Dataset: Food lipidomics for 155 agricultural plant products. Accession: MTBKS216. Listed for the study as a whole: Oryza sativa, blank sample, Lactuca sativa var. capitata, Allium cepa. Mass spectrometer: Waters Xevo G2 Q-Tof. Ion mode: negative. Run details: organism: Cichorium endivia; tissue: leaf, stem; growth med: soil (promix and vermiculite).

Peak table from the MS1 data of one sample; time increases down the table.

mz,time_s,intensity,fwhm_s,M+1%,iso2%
124.054,631,1.5e2,3,-,-
691.440,631,4.0e2,1,-,-
758.464,631,2.8e2,2,-,-
756.450,631,2.4e2,4,-,-
221.841,631,2.2e2,2,-,-
734.457,631,2.5e2,1,-,-
219.842,631,2.4e2,3,-,-
182.842,631,1.5e2,1,-,-
698.480,632,2.5e2,3,-,-
195.812,632,1.5e2,3,-,-
134.033,632,1.5e2,2,-,-
673.475,632,3.2e2,1,-,-
699.502,632,2.6e2,2,-,-
324.717,632,1.7e2,1,-,-
100.932,633,7.1e2,1,-,-
697.477,633,4.2e2,3,-,-
696.472,633,5.5e2,4,-,-
142.882,633,2.9e2,8,-,-
123.059,633,2.8e2,2,-,-
322.722,633,2.6e2,1,-,-
151.052,633,3.7e2,2,-,-
669.450,633,4.4e2,3,-,-
136.052,634,2.2e2,1,-,-
124.050,634,2.0e2,1,-,-
322.715,634,2.8e2,2,-,-
139.008,634,2.1e2,2,-,-
672.461,635,3.9e2,3,48,-
148.050,635,1.8e2,2,-,-
697.488,635,3.7e2,1,-,-
146.966,635,2.7e2,2,-,-
758.452,636,2.0e2,1,-,-
144.880,636,3.6e2,4,-,-
123.056,636,3.3e2,2,-,-
231.929,636,2.8e2,2,-,-
696.479,637,4.8e2,2,-,-
110.037,637,1.5e2,3,-,-
199.806,637,1.5e2,3,-,-
734.453,637,1.5e2,2,-,-
670.464,638,6.3e2,1,-,-
937.521,638,2.9e2,5,-,-
691.431,638,2.6e2,2,-,-
694.446,638,4.3e2,3,-,-
322.718,638,1.9e2,1,-,-
187.939,638,1.8e2,2,-,-
136.051,639,4.8e2,1,-,-
106.043,639,2.7e2,2,-,-
107.027,639,1.7e2,2,-,-
758.449,639,1.6e2,1,-,-
670.449,640,4.6e2,2,-,-
672.461,640,5.4e2,2,-,-
697.486,640,3.8e2,3,25,-
673.475,640,2.9e2,3,-,-
127.049,640,1.9e2,1,-,-
669.448,642,5.7e2,4,-,-
142.881,642,2.1e2,4,-,-
148.054,642,2.1e2,2,-,-
697.477,642,4.9e2,2,-,-
937.520,642,3.5e2,1,-,-
756.446,642,2.8e2,4,-,-
106.040,642,2.4e2,2,-,-
322.715,642,3.2e2,3,-,-
134.038,643,3.0e2,2,-,-
130.045,643,2.3e2,2,-,-
485.283,643,1.9e2,3,-,-
144.882,643,3.8e2,6,-,-
142.884,643,1.9e2,2,-,-
951.513,644,1.8e2,1,-,-
148.049,644,2.1e2,4,-,-
180.843,644,6.6e2,4,-,-
124.049,644,2.0e2,4,-,-
729.436,644,1.6e2,3,-,-
937.542,644,1.6e2,2,-,-
219.839,644,1.6e2,1,-,-
320.715,645,3.5e2,1,-,-
111.020,645,2.2e2,2,-,-
699.494,645,1.9e2,2,-,-
231.930,645,2.5e2,2,-,-
938.532,645,2.2e2,3,-,-
697.481,646,5.0e2,2,-,-
939.522,646,2.2e2,2,-,-
694.454,647,3.7e2,11,-,-
672.464,647,5.9e2,2,-,-
734.476,647,2.7e2,2,-,-
937.542,647,3.2e2,2,-,-
673.490,647,1.8e2,2,-,-
697.475,648,4.8e2,1,-,-
734.453,648,2.0e2,4,-,-
127.053,649,2.6e2,1,-,-
937.516,649,2.5e2,2,-,-
136.052,649,2.2e2,1,-,-
324.713,649,2.1e2,2,-,-
107.025,649,1.6e2,2,-,-
142.883,649,3.8e2,1,-,-
699.507,650,2.1e2,2,-,-
672.473,650,6.4e2,7,36,-
694.443,651,4.6e2,3,-,-
939.551,651,1.7e2,2,-,-
691.442,651,3.0e2,2,-,-
697.481,651,4.4e2,2,-,-
197.807,651,2.2e2,3,-,-
115.923,651,2.0e2,2,-,-
320.711,651,1.9e2,2,-,-
937.533,652,3.4e2,1,-,-
691.428,652,2.6e2,6,-,-
158.971,652,4.0e2,1,-,-
123.057,652,2.0e2,2,-,-
106.039,652,1.6e2,3,-,-
698.473,652,1.5e2,2,-,-
123.060,653,1.6e2,2,-,-
320.719,653,4.0e2,3,-,-
137.007,653,2.1e2,2,-,-
694.463,653,4.4e2,4,-,-
937.540,654,2.1e2,4,-,-
698.493,654,2.2e2,3,-,-
142.885,654,3.7e2,3,-,-
187.940,654,2.9e2,2,-,-
146.971,654,2.0e2,3,-,-
691.439,654,2.2e2,2,-,-
780.457,654,1.7e2,2,-,-
146.967,654,1.5e2,2,-,-
109.042,655,6.2e2,5,-,-
696.465,655,5.6e2,11,-,-
951.510,655,1.5e2,1,-,-
324.711,655,2.3e2,3,-,-
673.488,655,1.5e2,3,-,-
180.842,656,5.7e2,2,-,-
101.934,656,2.0e2,2,-,-
694.451,656,3.3e2,4,-,-
127.049,656,2.0e2,4,-,-
735.458,656,1.6e2,1,-,-
134.037,656,1.6e2,4,-,-
100.934,657,6.6e2,8,-,-
144.879,657,2.5e2,3,-,-
124.051,657,1.8e2,2,-,-
112.999,657,1.7e2,2,-,-
672.469,658,4.9e2,4,-,-
195.808,658,1.8e2,4,-,-
322.716,659,2.6e2,5,-,-
694.460,659,4.7e2,5,-,-
158.976,659,6.1e2,8,15,-
669.447,659,4.7e2,3,-,-
669.456,659,6.5e2,8,-,-
180.841,660,7.2e2,13,-,-
697.484,660,4.6e2,2,-,-
937.536,660,2.4e2,2,-,-
123.056,660,2.2e2,4,-,-
158.974,661,4.6e2,2,-,-
485.293,661,1.8e2,3,-,-
146.971,661,1.5e2,1,-,-
673.477,661,3.0e2,3,-,-
698.493,661,1.9e2,2,68,-
142.884,662,3.4e2,2,-,-
670.467,662,2.6e2,2,-,-
134.035,662,2.4e2,2,-,-
146.879,662,2.1e2,2,-,-
753.442,662,1.5e2,3,-,-
937.553,663,2.2e2,2,-,-
144.880,663,2.5e2,3,-,-
951.516,664,2.9e2,1,-,-
127.051,664,2.3e2,2,-,-
791.427,664,3.1e2,2,-,-
130.043,664,2.5e2,1,-,-
197.808,664,2.2e2,2,-,-
124.051,664,2.2e2,2,-,-
138.025,664,1.5e2,2,-,-
136.049,665,2.0e2,2,-,-
107.025,665,1.5e2,2,-,-
697.483,665,3.6e2,4,-,-
322.717,665,3.1e2,8,-,-
673.459,665,2.9e2,2,-,-
739.460,665,2.9e2,1,-,-
938.537,666,1.6e2,4,-,-
158.974,666,4.2e2,3,-,-
696.472,666,4.0e2,4,-,-
758.457,666,2.6e2,1,-,-
110.043,666,2.4e2,3,-,-
430.630,666,1.7e2,2,-,-
691.440,666,3.0e2,4,-,-
106.042,666,2.6e2,1,-,-
734.450,666,2.5e2,4,-,-
136.052,667,1.5e2,3,-,-
670.454,667,2.9e2,2,-,-
320.714,667,2.5e2,3,-,-
195.813,667,1.9e2,2,-,-
693.453,668,7.3e2,1,-,-
672.474,668,6.5e2,1,-,-
697.475,668,5.4e2,1,-,-
124.046,668,1.9e2,2,-,-
197.812,668,1.6e2,2,-,-
146.966,668,2.3e2,1,-,-
698.467,668,1.5e2,2,-,-
756.440,668,2.9e2,2,-,-
324.714,669,2.0e2,2,-,-
735.478,669,1.8e2,3,-,-
137.010,669,1.5e2,2,-,-
669.460,669,5.5e2,2,-,-
144.883,669,4.3e2,3,-,-
673.481,669,2.1e2,2,-,-
123.058,669,2.1e2,2,-,-
100.937,670,5.4e2,1,-,-
197.806,670,3.5e2,2,-,-
142.880,670,3.5e2,1,-,-
699.485,670,1.9e2,2,-,-
139.011,670,2.0e2,2,-,-
127.054,670,1.5e2,1,-,-
691.429,671,3.2e2,4,-,-
127.051,671,1.9e2,2,-,-
195.811,671,3.0e2,1,-,-
201.954,671,1.9e2,4,-,-
739.455,671,2.2e2,2,-,-
106.042,671,2.5e2,2,-,-
195.815,671,1.7e2,2,-,-
698.486,672,2.3e2,1,-,-
162.894,672,2.1e2,2,-,-
696.458,672,4.1e2,1,-,-
769.440,672,1.9e2,2,-,-
322.718,672,3.0e2,3,-,-
134.036,672,2.0e2,2,-,-
761.421,672,1.6e2,2,-,-
694.455,672,6.7e2,2,-,-
692.436,672,2.0e2,1,-,-
320.713,672,1.9e2,1,-,-
123.053,672,1.8e2,2,-,-
124.055,672,1.5e2,3,-,-
109.038,673,7.4e2,2,-,-
672.463,673,5.3e2,5,-,-
142.880,673,2.8e2,2,-,-
756.441,673,2.5e2,4,-,-
137.009,673,1.8e2,2,-,-
256.869,673,1.8e2,2,-,-
219.850,673,1.7e2,1,-,-
142.884,674,2.4e2,1,-,-
146.968,674,2.2e2,2,-,-
670.443,674,3.4e2,2,-,-
937.530,674,3.1e2,2,-,-
136.055,674,2.7e2,2,-,-
201.959,674,2.2e2,2,-,-
696.481,675,6.6e2,2,-,-
699.492,675,1.9e2,2,-,-
673.474,675,2.5e2,3,-,-
952.501,676,1.8e2,2,-,-
734.457,676,2.0e2,2,-,-
139.008,676,1.8e2,2,-,-
142.886,676,3.3e2,1,-,-
106.042,676,3.1e2,1,-,-
124.055,676,2.1e2,2,-,-
245.953,676,1.7e2,1,-,-
771.390,677,2.9e2,1,-,-
113.001,677,2.0e2,4,-,-
144.880,677,1.9e2,4,-,-
110.036,677,1.9e2,1,-,-
692.434,677,1.8e2,2,-,-
729.422,677,2.3e2,2,-,-
951.496,677,2.2e2,3,-,-
691.440,678,2.2e2,4,-,-
672.475,678,6.2e2,5,-,-
780.436,678,2.1e2,1,-,-
158.976,678,4.8e2,11,-,-
106.040,678,4.1e2,1,-,-
670.443,678,2.2e2,3,-,-
124.050,678,2.1e2,3,-,-
937.528,679,5.3e2,3,-,-
322.715,679,2.7e2,4,-,-
286.754,680,1.6e2,3,-,-
673.484,680,2.9e2,3,-,-
761.444,680,1.8e2,3,-,-
758.458,680,2.3e2,5,-,-
231.932,680,1.5e2,1,-,-
938.539,681,2.0e2,5,-,-
760.476,681,1.8e2,1,-,-
756.438,681,3.2e2,2,-,-
146.965,682,1.8e2,3,-,-
739.439,682,1.5e2,2,-,-
187.944,682,2.8e2,2,-,-
134.034,682,3.8e2,2,-,-
197.801,683,1.8e2,2,-,-
124.053,683,3.3e2,2,-,-
485.287,683,3.1e2,1,-,-
939.541,683,1.6e2,1,-,-
758.459,683,4.9e2,1,-,-
672.466,683,6.3e2,13,-,-
673.472,683,4.6e2,2,-,-
106.041,683,3.6e2,3,-,-
318.722,684,1.5e2,1,-,-
123.057,684,3.6e2,1,-,-
148.054,684,1.8e2,4,-,-
195.808,684,3.1e2,1,-,-
670.458,685,2.3e2,6,-,-
142.888,685,2.0e2,2,-,-
696.471,685,6.8e2,12,-,-
144.882,685,3.5e2,5,-,-
187.940,685,1.8e2,2,-,-
127.049,685,4.7e2,1,-,-
320.718,686,2.6e2,2,-,-
697.478,686,6.2e2,3,35,-
112.999,686,1.5e2,1,-,-
753.410,686,2.7e2,2,-,-
139.005,686,2.7e2,3,-,-
694.458,687,5.0e2,2,-,-
769.417,687,1.5e2,2,-,-
158.974,687,6.2e2,3,-,-
673.476,687,2.9e2,2,-,-
106.043,688,2.0e2,3,-,-
320.714,688,2.7e2,2,-,-
669.440,689,4.8e2,4,-,-
692.437,689,1.6e2,2,-,-
672.474,689,7.0e2,8,-,-
187.944,689,2.2e2,8,-,-
158.979,689,5.9e2,2,-,-
322.711,689,2.6e2,1,-,-
138.026,690,1.8e2,1,-,-
691.430,690,3.7e2,2,-,-
142.883,690,3.5e2,1,-,-
137.036,690,3.3e2,1,-,-
322.719,690,3.1e2,1,-,-
324.716,690,1.6e2,2,-,-
146.964,691,2.1e2,3,-,-
697.476,692,5.8e2,3,-,-
756.454,692,2.3e2,3,-,-
673.473,692,2.2e2,2,-,-
226.897,692,1.7e2,1,-,-
951.512,692,1.5e2,3,-,-
107.024,692,3.0e2,1,-,-
106.039,692,2.3e2,3,-,-
320.716,692,2.2e2,1,-,-
793.430,692,2.8e2,1,-,-
144.881,693,3.4e2,1,-,-
142.883,693,3.2e2,1,-,-
673.484,693,3.2e2,1,-,-
139.004,693,1.8e2,2,-,-
780.445,694,2.3e2,1,-,-
691.444,694,1.9e2,3,-,-
731.437,694,1.7e2,3,-,-
692.429,694,2.0e2,1,-,-
134.037,694,1.7e2,3,-,-
758.460,695,2.0e2,3,-,-
698.476,695,2.4e2,2,-,-
127.054,695,1.7e2,1,-,-
694.460,695,3.8e2,3,-,-
791.431,695,2.0e2,5,-,-
320.724,695,2.8e2,1,-,-
729.416,696,2.4e2,1,-,-
144.883,696,3.0e2,3,-,-
756.416,696,1.9e2,1,-,-
937.530,696,2.2e2,2,-,-
125.034,696,1.7e2,1,-,-
791.399,696,1.6e2,1,78,-
231.935,697,1.8e2,1,-,-
670.452,697,3.2e2,1,-,-
107.027,697,2.2e2,4,-,-
150.068,697,2.0e2,1,-,-
697.486,698,5.0e2,1,-,-
673.477,698,3.5e2,5,-,-
106.044,698,2.2e2,3,-,-
144.881,698,2.2e2,2,-,-
158.977,699,6.2e2,4,-,-
322.717,699,3.4e2,6,-,-
123.057,699,2.6e2,2,-,-
699.496,699,2.0e2,2,-,-
698.484,699,3.3e2,4,-,-
100.935,700,7.1e2,5,-,-
691.437,700,3.5e2,4,-,-
150.068,700,1.8e2,2,-,-
159.981,700,1.7e2,2,-,-
778.435,700,1.7e2,4,-,-
195.812,700,2.0e2,3,-,-
320.717,701,4.0e2,2,-,-
937.525,701,2.0e2,2,-,-
121.039,701,1.8e2,3,-,-
123.058,701,2.2e2,1,-,-
106.041,701,1.8e2,6,-,-
187.941,702,1.5e2,5,-,-
697.487,702,4.4e2,3,44,-
144.879,702,3.2e2,2,-,-
197.806,702,3.8e2,3,-,-
937.557,702,3.4e2,2,-,-
763.472,702,1.9e2,1,-,-
733.458,702,1.5e2,3,-,-
694.457,703,5.7e2,1,-,-
670.463,703,2.7e2,2,-,-
224.902,703,2.0e2,2,-,-
691.451,703,3.9e2,3,-,-
320.721,703,2.3e2,3,-,-
245.949,704,1.8e2,2,-,-
699.498,704,2.3e2,1,-,-
169.872,704,2.5e2,2,-,-
125.037,704,2.4e2,2,-,-
219.847,704,1.9e2,3,-,-
673.482,705,3.4e2,2,-,-
146.967,705,3.3e2,2,-,-
123.057,705,2.0e2,2,-,-
136.050,705,1.7e2,1,-,-
669.454,705,7.3e2,2,-,-
157.930,705,2.9e2,1,-,-
201.957,705,2.0e2,2,-,-
195.812,705,2.0e2,1,-,-
318.724,706,2.5e2,2,-,-
696.468,706,4.1e2,3,-,-
110.036,706,2.1e2,1,-,-
937.522,706,4.9e2,3,-,-
